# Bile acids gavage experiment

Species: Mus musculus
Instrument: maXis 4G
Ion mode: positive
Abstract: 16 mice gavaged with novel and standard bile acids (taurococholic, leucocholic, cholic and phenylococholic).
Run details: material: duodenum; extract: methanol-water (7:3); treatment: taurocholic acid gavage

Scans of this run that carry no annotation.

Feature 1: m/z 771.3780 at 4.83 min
462.2655	999
303.1688	446
480.2783	290
180.1043	282
463.2677	254
356.1337	245
337.2510	146
498.2877	144
304.1746	118
464.2703	105

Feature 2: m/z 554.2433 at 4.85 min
554.2438	999
201.1235	175
484.2444	134
502.2555	118
148.0051	116
536.2375	105
413.2624	92
395.2546	71
538.2771	67
191.1074	59

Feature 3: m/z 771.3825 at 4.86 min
462.2647	999
480.2770	310
463.2703	238
303.1688	228
337.2508	224
498.2865	214
180.1017	166
481.2815	111
356.1313	99
304.1699	98

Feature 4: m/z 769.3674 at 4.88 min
303.1700	999
180.1025	490
479.1994	296
462.2643	235
304.1761	142
480.2781	134
337.2480	105
468.2514	105
356.1286	104
480.2035	94

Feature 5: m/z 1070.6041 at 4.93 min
538.2797	999
462.2666	593
480.2788	510
498.2852	496
516.2928	392
520.2985	238
539.2906	237
463.2701	186
540.2831	180
499.2887	167

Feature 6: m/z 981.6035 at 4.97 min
430.2918	999
466.3131	795
462.2656	714
448.3015	673
480.2738	563
498.2874	525
412.2806	442
516.2947	432
467.3157	344
463.2619	286

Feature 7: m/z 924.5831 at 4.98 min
922.0104	999
462.2648	665
480.2766	543
498.2874	335
923.0189	268
463.2649	190
516.2961	170
481.2762	170
499.2864	128
464.2643	112

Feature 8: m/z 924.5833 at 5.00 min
922.0091	999
462.2652	420
480.2765	359
923.0130	270
498.2871	187
463.2648	156
481.2763	132
516.3033	93
499.2908	65
464.2718	57

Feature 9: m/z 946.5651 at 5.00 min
538.2787	999
520.2712	226
263.1340	199
462.2720	158
536.2646	144
464.2772	143
539.2769	143
480.2711	132
498.2896	131
395.2495	130

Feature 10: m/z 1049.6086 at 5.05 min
498.2863	999
516.2952	979
462.2647	820
533.3217	495
480.2824	476
499.2917	371
517.2961	343
538.2792	341
463.2686	280
481.2718	254

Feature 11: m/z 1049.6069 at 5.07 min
516.2962	999
498.2847	971
480.2793	785
538.2775	542
533.3251	525
462.2692	521
499.2903	310
481.2698	285
463.2622	277
539.2960	254

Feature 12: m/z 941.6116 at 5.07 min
516.2982	999
498.2888	759
533.3261	713
538.2767	605
480.2784	577
462.2655	483
517.2949	475
481.2658	350
463.2570	322
499.2858	283

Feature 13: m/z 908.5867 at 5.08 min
464.2823	999
482.2921	319
465.2832	301
462.2656	173
483.2968	102
466.2883	98
480.2693	83
498.2875	71
502.3129	69
500.3000	61

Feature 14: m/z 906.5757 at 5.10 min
464.2808	999
465.2848	352
482.2905	267
462.2667	83
480.3327	82
500.3057	70
483.3007	66
480.2713	57
466.2794	55
339.2707	54

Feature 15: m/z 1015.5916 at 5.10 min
462.2672	999
498.2864	876
480.2779	870
464.2816	689
482.2921	352
516.2957	350
463.2716	340
481.2828	288
465.2830	286
500.3027	202

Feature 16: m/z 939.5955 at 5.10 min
516.2972	999
498.2847	959
475.1681	625
462.2647	621
480.2728	522
517.2954	460
533.3269	379
299.1358	361
463.2536	340
499.2929	316

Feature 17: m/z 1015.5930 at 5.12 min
462.2653	999
498.2869	976
480.2747	841
464.2798	811
482.2895	513
516.2985	500
463.2662	275
499.2920	274
481.2800	271
465.2834	260

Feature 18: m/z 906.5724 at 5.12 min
464.2819	999
482.2925	309
465.2797	250
462.2640	130
480.2797	121
466.2890	115
500.2970	104
483.3004	102
129.1062	72
480.3430	67

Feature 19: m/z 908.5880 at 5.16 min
464.2803	999
465.2847	277
482.2910	215
500.3008	141
466.2811	82
480.2760	64
483.2924	58
501.3039	35
339.2687	31

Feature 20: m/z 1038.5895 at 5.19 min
522.2851	999
538.2864	598
523.2849	450
464.2824	416
500.3095	396
482.3001	366
465.2823	186
480.2719	168
516.3062	151
504.2743	147

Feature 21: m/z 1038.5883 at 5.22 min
522.2854	999
464.2810	621
538.2772	501
523.2863	469
482.2920	345
500.3078	312
465.2854	211
539.2834	209
462.2665	207
516.3012	185

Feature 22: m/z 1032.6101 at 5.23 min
500.3021	999
516.2939	692
464.2812	540
1015.6074	523
498.2857	398
501.3040	392
482.2898	370
999.5921	320
533.3270	319
480.2724	257

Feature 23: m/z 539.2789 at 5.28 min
148.0055	999
413.2668	233
484.2453	175
502.2590	151
395.2571	141
414.2702	115
520.2412	97
502.2278	84
212.1512	81
503.2659	80

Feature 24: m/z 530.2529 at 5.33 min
462.2628	999
337.2525	538
126.0250	280
319.2378	265
213.1640	189
227.1439	157
199.1468	125
463.2689	114
208.0677	90
227.1807	80

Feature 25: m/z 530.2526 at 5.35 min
462.2647	999
337.2504	445
126.0263	206
227.1429	200
319.2376	164
209.1311	111
208.0636	110
241.1983	81
213.1655	74
480.2743	73

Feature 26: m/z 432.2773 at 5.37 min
432.2803	999
107.0859	242
161.1286	180
137.0960	143
145.1021	139
131.0864	134
86.0109	123
210.1316	121
239.1740	121
165.1270	118

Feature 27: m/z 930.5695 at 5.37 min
522.2833	999
523.2854	288
504.2739	184
464.2704	144
501.3134	125
463.2683	120
482.2798	111
462.2675	103
481.2730	93
129.1046	89

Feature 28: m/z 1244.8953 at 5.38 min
834.6087	999
835.6112	546
817.5812	460
818.5856	245
836.6138	183
839.5628	148
426.3191	142
819.5881	68
840.5676	50
837.6163	39

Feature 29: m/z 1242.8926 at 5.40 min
817.5818	999
426.3217	688
834.6076	549
818.5857	525
835.6106	289
427.3258	186
819.5862	143
373.2750	101
836.6124	81
839.5648	64

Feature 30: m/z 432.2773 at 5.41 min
432.2726	999
358.2675	86
187.1534	64
95.0908	58
430.2489	58
85.0331	56
355.2455	54
167.0937	53
239.1704	53
236.0622	52

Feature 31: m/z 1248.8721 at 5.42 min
839.5587	999
431.2743	711
840.5630	685
427.3203	637
426.3175	633
819.5890	435
818.5853	431
841.5630	211
432.2706	204
836.6161	201

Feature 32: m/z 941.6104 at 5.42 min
516.2973	999
498.2876	674
480.2742	445
533.3251	409
462.2666	368
517.3011	254
499.2857	249
373.2695	182
534.3212	167
463.2711	125

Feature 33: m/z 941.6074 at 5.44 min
498.2853	999
516.2993	962
480.2752	756
462.2659	673
533.3223	331
499.2899	265
517.2985	264
481.2754	260
463.2673	189
538.2778	181

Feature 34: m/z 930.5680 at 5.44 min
522.2828	999
523.2972	302
508.3607	234
464.2726	171
501.2953	152
500.2899	137
504.2751	135
682.3844	133
129.1052	114
373.2759	107

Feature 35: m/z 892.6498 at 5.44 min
484.3618	999
431.3149	817
413.3037	405
485.3632	282
432.3197	207
414.3101	120
129.1047	118
373.2723	104
449.3249	71
355.2556	70

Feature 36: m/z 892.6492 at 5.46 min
484.3607	999
431.3121	534
413.3002	340
485.3677	337
432.3168	208
414.3033	148
489.3198	130
279.1375	130
129.1042	112
373.2716	105

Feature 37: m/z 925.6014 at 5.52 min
922.0133	999
923.0112	285
498.2869	136
500.2979	121
516.3027	116
480.2747	95
517.3154	51
924.0176	50
499.2908	41
921.8801	30

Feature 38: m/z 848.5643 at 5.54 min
504.3092	999
367.2448	752
505.3128	342
807.9989	254
129.1066	225
506.3144	136
120.0835	124
502.2915	113
368.2441	110
365.2262	97

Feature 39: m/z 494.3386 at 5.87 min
184.0746	999
104.1095	256
156.0798	111
173.1342	72
494.3444	69
86.1039	66
123.0489	56
125.0100	49
227.1844	49
159.0930	42

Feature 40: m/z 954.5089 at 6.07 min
540.3007	999
541.3046	273
184.0741	267
481.2278	132
104.1131	124
542.3091	60
518.3160	48
482.2361	45
336.2735	40
476.2825	39

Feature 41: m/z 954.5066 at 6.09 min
540.3010	999
541.3084	293
481.2313	170
104.1102	159
534.3142	157
184.0773	125
518.3184	120
498.2845	108
542.3226	99
482.2436	92

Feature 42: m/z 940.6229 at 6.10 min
518.3215	999
519.3270	290
516.3022	134
184.0741	104
104.1121	47
520.3255	46
517.3061	37
500.3078	34

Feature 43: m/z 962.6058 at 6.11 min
540.3039	999
542.3212	448
541.3068	257
104.1117	137
481.2297	114
184.0739	97
543.3286	93
544.2593	33

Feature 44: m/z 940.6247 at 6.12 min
518.3219	999
516.3010	322
519.3226	277
517.3138	125
184.0735	101
457.2314	77
104.1111	75
520.3246	72
462.2598	38
540.3151	34

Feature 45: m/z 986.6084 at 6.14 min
564.3070	999
565.3090	315
104.1112	115
505.2288	103
566.3177	84
540.3090	82
516.3137	61
445.2908	60
494.3125	57
452.2622	53

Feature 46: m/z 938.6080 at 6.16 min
516.3038	999
517.3048	304
518.3151	127
104.1115	110
457.2292	86

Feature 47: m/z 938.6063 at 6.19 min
516.3039	999
517.3062	227
104.1111	138
457.2272	77
518.3194	70
184.0785	37

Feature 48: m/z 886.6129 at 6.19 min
494.3224	999
495.3250	258
184.0745	183
104.1117	99
496.3266	49
516.3029	39
476.3132	32

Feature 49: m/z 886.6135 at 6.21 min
494.3226	999
495.3235	340
516.3046	197
184.0730	182
104.1107	142
496.3294	105
517.3110	99
476.3079	94
494.2565	71
457.2311	55

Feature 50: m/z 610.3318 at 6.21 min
337.2719	999
220.0377	216
176.0901	174
338.2705	171
163.1502	149
462.2593	148
399.3276	115
268.0014	102
97.0713	99
322.0213	96

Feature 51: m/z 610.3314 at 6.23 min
337.2727	999
338.2731	242
220.0361	207
176.0929	198
158.0806	148
95.0902	98
140.0778	96
294.0725	89
128.0748	85
161.1361	77

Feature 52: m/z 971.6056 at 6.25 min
494.3214	999
495.3269	279
184.0745	108
500.2754	83
337.2774	62
104.1109	58
516.2970	56
496.3371	54

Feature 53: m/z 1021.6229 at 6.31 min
544.3376	999
184.0742	952
520.3370	478
545.3394	269
542.3179	211
521.3396	109
546.3436	54
185.0775	53
543.3257	48
482.3194	37

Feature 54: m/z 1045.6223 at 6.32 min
184.0740	999
568.3365	674
544.3381	550
520.3383	528
566.3199	304
569.3401	240
521.3396	168
545.3408	142
542.3157	140
567.3258	107

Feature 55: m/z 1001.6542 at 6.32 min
184.0740	999
520.3362	932
521.3391	452
385.2725	157
522.3459	90
185.0786	83
482.3257	74
478.2911	73
526.2895	69
500.2740	45

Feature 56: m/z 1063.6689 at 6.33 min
184.0743	999
544.3364	698
520.3376	659
1063.6731	239
542.3170	199
545.3396	198
521.3406	170
590.3178	103
566.3176	102
568.3415	63

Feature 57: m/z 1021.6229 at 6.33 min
544.3369	999
184.0742	515
545.3409	293
542.3181	144
520.3385	70
546.3440	53
543.3209	33

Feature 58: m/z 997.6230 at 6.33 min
520.3373	999
184.0742	714
521.3396	291
478.2896	54
522.3449	49
500.2707	35
185.0764	33

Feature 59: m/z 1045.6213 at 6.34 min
184.0738	999
568.3365	873
544.3359	321
569.3414	314
520.3371	306
566.3177	222
521.3378	116
478.2891	113
545.3395	97
567.3226	95

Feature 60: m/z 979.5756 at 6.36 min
502.2903	999
478.2906	669
361.2705	300
503.2924	254
337.2725	249
479.2949	194
484.2816	164
460.2819	142
500.2748	125
362.2741	114

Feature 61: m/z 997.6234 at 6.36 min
520.3365	999
521.3389	284
184.0746	118
522.3423	44

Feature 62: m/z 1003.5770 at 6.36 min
526.2898	999
502.2904	914
478.2908	472
521.3409	384
520.3383	370
527.2950	237
385.2711	228
522.3439	225
503.2939	223
361.2714	209

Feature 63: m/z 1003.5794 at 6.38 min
521.3410	999
520.3375	716
502.2898	594
522.3414	586
526.2903	538
478.2893	380
184.0753	300
361.2705	193
523.3510	174
482.3218	153

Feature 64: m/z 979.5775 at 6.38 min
502.2870	999
478.2904	757
361.2725	356
337.2773	245
520.3279	245
544.3380	233
503.2897	172
479.2881	148
542.3113	129
500.2693	120

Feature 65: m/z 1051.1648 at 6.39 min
520.3386	999
521.3401	774
542.3182	385
544.3344	280
522.3438	264
545.3416	200
569.3412	171
1039.6761	152
526.2880	137
543.3233	104

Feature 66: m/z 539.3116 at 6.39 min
483.2460	999
104.1115	420
184.0748	80
146.9841	67
484.2516	67
337.2741	37

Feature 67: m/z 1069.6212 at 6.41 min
544.3365	999
545.3401	538
520.3386	476
568.3358	455
521.3395	389
542.3201	280
184.0735	201
546.3445	194
569.3407	176
522.3426	169

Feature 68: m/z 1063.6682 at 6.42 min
520.3383	999
544.3380	933
542.3201	416
1063.6719	311
521.3417	295
545.3405	290
184.0746	177
104.1115	167
543.3232	123
1061.6526	72

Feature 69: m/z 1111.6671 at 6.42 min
544.3384	999
568.3365	892
542.3195	543
590.3202	494
104.1113	413
566.3186	348
545.3433	320
1111.6709	289
569.3430	251
520.3337	248

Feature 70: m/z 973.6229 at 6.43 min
520.3379	999
521.3417	287
184.0739	103
542.3235	63
104.1112	46
522.3506	41

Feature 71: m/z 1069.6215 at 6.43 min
544.3379	999
520.3392	595
545.3400	509
542.3215	494
568.3356	492
104.1113	359
521.3434	325
546.3534	269
566.3217	265
184.0755	228

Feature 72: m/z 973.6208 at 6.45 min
520.3367	999
521.3406	246
184.0734	104
542.3132	88
104.1097	59
496.3373	42
313.2741	36
522.3465	30

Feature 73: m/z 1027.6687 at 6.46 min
520.3339	999
521.3410	465
508.3387	452
184.0739	416
518.3203	360
104.1114	313
496.3387	279
542.3179	262
313.2732	169
509.3436	166

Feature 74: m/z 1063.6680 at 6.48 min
496.3381	999
184.0743	737
568.3376	550
518.3204	508
520.3370	397
544.3365	340
566.3192	262
542.3224	261
1063.6697	256
497.3445	250

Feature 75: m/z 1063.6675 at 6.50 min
184.0739	999
496.3389	915
518.3190	816
568.3353	514
544.3395	449
1063.6750	365
520.3364	335
542.3202	326
566.3140	308
497.3425	282

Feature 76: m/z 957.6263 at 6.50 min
184.0746	999
496.3374	797
497.3412	236
185.0771	61
518.3144	60
498.3398	47

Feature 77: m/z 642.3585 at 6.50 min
339.2878	999
188.0932	423
340.2911	309
558.3144	248
206.1020	172
152.0737	143
122.0640	131
170.0816	105
540.3078	99
140.0730	95

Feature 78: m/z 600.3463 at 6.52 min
188.0926	999
516.3097	900
220.0368	847
276.0622	475
122.0619	463
152.0731	408
140.0721	280
206.1018	226
517.3123	208
170.0843	153

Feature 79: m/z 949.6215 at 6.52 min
496.3371	999
184.0741	694
497.3411	267
185.0770	50
498.3455	39
498.2552	31

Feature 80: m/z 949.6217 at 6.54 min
496.3370	999
184.0747	576
497.3415	244
498.3457	54
498.2548	48
185.0773	39

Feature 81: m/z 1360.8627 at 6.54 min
907.5782	999
454.2903	819
908.5817	476
455.2937	183
909.5819	139
456.2964	39
1360.8765	32

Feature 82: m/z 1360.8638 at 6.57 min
454.2896	999
496.3341	209
455.2936	141
907.5883	124
313.2655	87
497.3439	69
908.5854	58
436.2802	57
599.4419	52
104.1119	46

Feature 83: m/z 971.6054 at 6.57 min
518.3196	999
496.3369	519
519.3232	305
520.3348	180
104.1106	137
497.3429	88
459.2507	70
184.0725	40

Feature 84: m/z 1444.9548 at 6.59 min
991.6729	999
992.6734	550
993.6834	119
496.3381	87
991.5568	32

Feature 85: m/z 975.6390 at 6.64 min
496.3361	999
497.3397	229
184.0724	137
522.3505	116
518.3163	103
104.1110	96
519.3177	47
498.3388	46
478.3260	32

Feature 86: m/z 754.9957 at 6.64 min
496.3369	999
518.3182	962
497.3384	255
519.3214	209
104.1107	174
459.2423	114
184.0735	110
460.2472	48
498.3445	43
520.3171	39

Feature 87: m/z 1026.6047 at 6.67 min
518.3187	999
496.3388	266
519.3232	215
104.1125	130
184.0745	123
522.3455	110
544.3361	86
497.3398	70
459.2437	66
520.3325	57

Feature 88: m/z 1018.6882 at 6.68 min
496.3359	999
522.3527	656
184.0741	552
518.3196	481
497.3408	345
519.3229	246
104.1111	192
523.3593	178
520.3346	176
1018.6947	140

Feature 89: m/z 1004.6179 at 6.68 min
496.3378	999
522.3536	361
184.0740	291
497.3404	288
523.3553	108
518.3187	106
104.1110	72
498.3460	50
480.3083	40
520.3336	32

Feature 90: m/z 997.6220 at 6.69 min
518.3185	999
496.3380	415
497.3398	282
184.0739	263
522.3539	258
519.3230	243
104.1109	160
520.3334	153
498.3421	139
480.3059	94

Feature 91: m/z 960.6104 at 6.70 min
480.3059	999
339.2870	306
481.3086	265
462.2944	181
522.3530	107
340.2904	60
463.2987	50
482.3141	50
419.2511	31

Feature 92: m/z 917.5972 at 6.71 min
480.3052	999
438.2951	459
339.2875	383
481.3084	228
462.2972	197
439.2972	115
340.2913	88
463.2974	59
482.3123	53
419.2530	39

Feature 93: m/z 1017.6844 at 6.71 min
496.3354	999
522.3524	899
1017.6860	418
523.3541	279
497.3424	259
518.3187	233
184.0743	196
104.1107	101
519.3201	97
520.3317	75

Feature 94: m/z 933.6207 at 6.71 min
496.3356	999
497.3392	250
184.0731	111
104.1110	53
498.3443	44
480.3082	37

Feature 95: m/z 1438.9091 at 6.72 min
522.3518	999
480.3064	507
496.3349	298
523.3552	230
481.3094	115
518.3195	83
497.3398	78
959.6119	77
482.3516	62
960.6034	45

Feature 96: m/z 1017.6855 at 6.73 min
496.3369	999
522.3521	933
1017.6887	584
523.3565	260
497.3399	251
104.1111	89
184.0736	82
544.3366	54
518.3188	53
524.3583	51

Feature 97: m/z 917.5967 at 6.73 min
480.3066	999
438.2964	514
339.2878	452
481.3091	277
462.2951	173
482.3578	128
340.2916	87
482.3099	71
439.3015	69
419.2530	51

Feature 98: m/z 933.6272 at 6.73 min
496.3372	999
497.3412	232
184.0738	106
104.1108	56
498.3467	44
478.3228	39

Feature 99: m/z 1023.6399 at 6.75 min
544.3353	999
522.3532	434
545.3395	298
523.3588	209
496.3386	189
497.3428	158
104.1111	133
498.3423	116
1019.6869	105
524.3609	98

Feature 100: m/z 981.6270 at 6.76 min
544.3339	999
545.3409	326
522.3558	177
497.3428	175
104.1103	141
496.3374	139
502.2923	126
480.3400	114
485.2624	92
498.3421	76

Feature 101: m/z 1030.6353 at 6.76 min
522.3542	999
523.3535	336
544.3361	239
104.1121	109
184.0743	100
545.3398	71
518.3193	70
524.3600	40
510.3564	39
480.3438	33

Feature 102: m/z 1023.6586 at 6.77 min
544.3367	999
522.3537	281
545.3369	262
104.1112	201
502.3245	169
523.3562	151
497.3412	141
496.3373	121
485.2635	94
184.0730	70

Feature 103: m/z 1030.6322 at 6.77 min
522.3542	999
544.3381	273
523.3568	206
510.3511	100
104.1111	97
184.0740	96
545.3411	73
518.3231	65
524.3513	51
480.3468	43

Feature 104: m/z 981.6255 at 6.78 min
544.3390	999
502.3227	616
104.1118	477
480.3454	453
545.3333	371
497.3407	315
522.3577	291
503.3253	280
496.3360	274
482.3579	215

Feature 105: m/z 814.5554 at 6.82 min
518.3187	999
459.2458	303
104.1119	243
519.3244	235
184.0760	147
460.2489	127
544.3378	104
520.3299	36
485.2612	32
518.2554	31

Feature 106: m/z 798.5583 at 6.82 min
502.3225	999
503.3264	351
443.2504	322
104.1100	316
504.3334	249
544.3340	134
444.2522	91
184.0717	67
445.2642	57
486.2675	53

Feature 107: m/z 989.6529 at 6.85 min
522.3535	999
523.3563	352
104.1111	150
496.3384	135
524.3596	121
544.3326	107
480.3369	91
184.0716	89
464.3080	67
480.3002	67

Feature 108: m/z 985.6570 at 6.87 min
522.3530	999
523.3587	270
184.0757	194
518.3143	132
104.1108	71
496.3371	53
464.3141	49
544.3265	46
504.3253	45
519.3237	43

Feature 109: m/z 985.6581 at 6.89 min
522.3536	999
523.3588	292
184.0726	233
518.3188	228
104.1110	215
510.3507	214
480.3412	129
464.3023	120
532.3428	111
502.3230	105

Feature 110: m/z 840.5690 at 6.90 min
544.3369	999
104.1099	635
518.3218	513
545.3412	418
485.2618	348
459.2487	179
519.3229	160
532.3253	128
486.2659	104
544.2513	89

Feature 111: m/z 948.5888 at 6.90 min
464.3136	999
510.3522	629
532.3307	310
104.1131	203
518.3172	199
465.3203	155
544.3408	146
292.2969	136
533.3326	113
512.3759	110

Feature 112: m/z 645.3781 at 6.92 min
341.3030	999
188.0928	360
342.3063	212
560.3318	176
152.0727	170
542.3230	87
220.0365	75
140.0723	74
206.1024	69
122.0625	64

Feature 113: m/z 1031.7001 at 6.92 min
548.3669	999
522.3523	306
104.1116	269
184.0747	226
544.3461	224
549.3756	218
510.3502	199
570.3512	194
550.3815	130
518.3285	124

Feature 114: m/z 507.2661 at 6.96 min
184.0745	999
104.1105	306
195.0035	179
313.2708	144
176.9937	86
125.0029	78
507.2661	77
86.1008	58
269.0383	36
181.0263	35

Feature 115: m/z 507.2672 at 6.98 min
184.0748	999
195.0045	378
104.1106	366
313.2721	204
176.9924	202
507.2686	88
86.1016	66
269.0423	58
337.2749	53
314.2717	52

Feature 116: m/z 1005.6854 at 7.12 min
524.3667	999
184.0739	635
525.3709	268
482.3200	86
546.3495	70
522.3527	52
341.3029	51
526.3772	33
547.3526	33
526.2780	31

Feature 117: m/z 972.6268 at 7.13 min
524.3687	999
525.3734	351
546.3523	160
184.0736	150
522.3506	112
341.3013	87
526.3000	85
496.3312	63
488.2552	56
547.3503	52

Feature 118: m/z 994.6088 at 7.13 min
482.3224	999
546.3514	999
341.3047	675
547.3566	303
184.0727	293
504.3091	265
524.3686	209
483.3287	140
487.2733	120
464.3125	118
